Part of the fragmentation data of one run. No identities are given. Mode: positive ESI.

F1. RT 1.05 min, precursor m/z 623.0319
623.032 100
540.008 97
477.991 39
558.017 34
475.996 24
455.989 21
393.971 21
415.973 17
541.010 14
413.977 13

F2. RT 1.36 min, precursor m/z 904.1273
283.105 100
644.008 64
645.021 19
284.107 13
833.949 7
533.389 7
185.040 6
571.959 6
351.931 6
280.950 6

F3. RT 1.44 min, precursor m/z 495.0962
245.032 100
361.059 54
227.019 19
219.051 16
201.046 15
183.030 12
335.089 10
317.082 9
191.001 9
262.105 8

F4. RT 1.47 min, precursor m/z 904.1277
644.013 100
283.107 50
645.010 18
284.110 12
451.124 11
469.129 8
335.080 8
283.150 6
431.812 5
510.137 5

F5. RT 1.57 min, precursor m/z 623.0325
540.006 100
623.032 86
477.989 39
558.016 33
393.970 23
475.994 21
455.987 20
413.977 17
415.972 16
541.010 12

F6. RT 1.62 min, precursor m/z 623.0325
540.005 100
623.032 96
477.989 40
558.016 35
475.994 22
393.971 21
455.986 19
413.974 14
415.972 14
331.955 13

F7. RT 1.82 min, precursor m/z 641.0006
602.025 100
204.064 30
383.140 29
412.010 29
237.984 28
562.011 24
439.225 23
449.049 23
249.003 22
321.102 22

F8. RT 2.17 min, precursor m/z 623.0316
540.005 100
623.032 83
477.989 36
558.017 34
475.993 24
393.971 24
455.987 20
413.978 15
415.973 14
331.955 12

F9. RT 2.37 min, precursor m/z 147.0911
147.091 100
132.066 38
131.062 38
145.072 17
133.075 6
120.075 5
103.051 5
120.044 4
121.082 4

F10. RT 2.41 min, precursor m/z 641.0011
602.021 100
329.165 20
567.974 18
217.041 14
641.011 14
424.039 13
313.189 13
603.017 13
413.096 13
470.009 13

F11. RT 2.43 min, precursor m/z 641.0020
602.026 100
640.997 33
622.030 26
456.007 25
226.083 21
244.013 21
305.103 19
398.906 19
167.091 19
516.127 18

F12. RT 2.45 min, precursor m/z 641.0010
602.029 100
603.018 83
244.952 65
348.164 59
406.087 56
189.055 55
604.025 53
622.062 49
297.131 48
292.128 44

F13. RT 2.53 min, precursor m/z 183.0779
181.037 100
163.027 56
100.992 45
137.013 33
161.065 31
139.050 24
145.019 20
119.001 18
113.963 18
131.974 15

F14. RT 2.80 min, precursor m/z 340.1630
321.142 100
263.141 78
250.038 57
338.210 54
214.083 52
224.084 52
255.138 52
186.113 50
188.094 50
163.072 48

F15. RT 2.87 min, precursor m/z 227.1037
207.052 100
205.092 45
181.037 45
183.078 28
137.010 20
208.060 16
174.072 16
161.064 15
225.064 12
145.015 12

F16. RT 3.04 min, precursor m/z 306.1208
177.054 100
145.027 47
130.067 19
217.174 19
175.085 16
217.133 13
114.093 12
163.131 11
244.107 10
105.070 10

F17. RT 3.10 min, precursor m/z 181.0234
123.066 100
124.074 23
164.069 10
137.077 9
141.039 9
97.076 8
95.047 8
166.045 8
153.063 8
136.078 7

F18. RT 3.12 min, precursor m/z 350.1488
130.064 100
170.056 13
231.050 9
132.077 8
249.063 8
186.066 6
168.065 5
204.071 5
348.183 5
145.069 5

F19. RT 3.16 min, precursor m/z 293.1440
293.145 100
277.094 70
169.081 57
251.082 53
271.129 52
273.099 39
276.180 37
291.125 36
207.052 35
274.097 35

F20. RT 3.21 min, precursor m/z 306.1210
169.080 100
191.088 89
150.057 78
178.084 70
172.076 67
217.099 65
228.103 65
243.081 62
200.059 61
214.083 60

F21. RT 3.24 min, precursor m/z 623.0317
540.007 100
623.033 91
477.989 38
558.016 30
475.993 24
393.970 23
455.986 20
413.977 15
415.973 13
541.010 12

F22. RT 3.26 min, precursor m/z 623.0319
540.006 100
623.032 92
477.989 41
558.017 34
475.994 24
393.970 23
455.986 21
415.973 14
413.977 13
541.007 12

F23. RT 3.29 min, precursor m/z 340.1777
338.152 100
338.177 82
217.047 59
293.162 59
181.066 58
337.671 52
256.135 51
323.138 47
137.057 45
200.068 45

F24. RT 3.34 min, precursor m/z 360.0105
133.084 100
251.082 90
295.115 89
341.143 88
303.135 80
177.112 74
259.100 72
277.090 69
162.091 65
219.080 62

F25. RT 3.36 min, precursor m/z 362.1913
360.187 100
332.198 76
203.034 62
360.229 57
263.082 55
245.073 53
342.154 52
288.139 46
299.175 46
243.118 46

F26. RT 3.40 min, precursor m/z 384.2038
384.205 100
365.140 30
382.180 28
381.702 27
321.121 26
369.198 22
241.095 22
287.139 20
179.119 20
216.103 20

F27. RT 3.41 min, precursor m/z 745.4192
745.419 100
622.026 3
162.092 3
129.057 3
332.153 2
647.192 2
528.151 2
552.212 2
337.174 2
439.158 2

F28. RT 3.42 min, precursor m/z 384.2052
200.070 100
264.116 92
148.048 79
230.106 78
161.060 74
208.097 72
177.074 71
260.153 66
333.025 65
331.219 62

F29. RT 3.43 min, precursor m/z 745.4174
745.422 100
337.114 13
622.016 12
679.979 11
725.264 10
270.068 9
447.242 8
191.020 8
192.102 8
491.121 8

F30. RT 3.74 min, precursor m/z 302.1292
302.129 100
287.107 29
288.104 8
300.116 5
292.084 4
203.069 4
272.188 3
103.056 3
285.115 3
98.097 3

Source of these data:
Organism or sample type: Actinomycetes
Title: T ISH SEVEN STRAIN MODELLING
MassIVE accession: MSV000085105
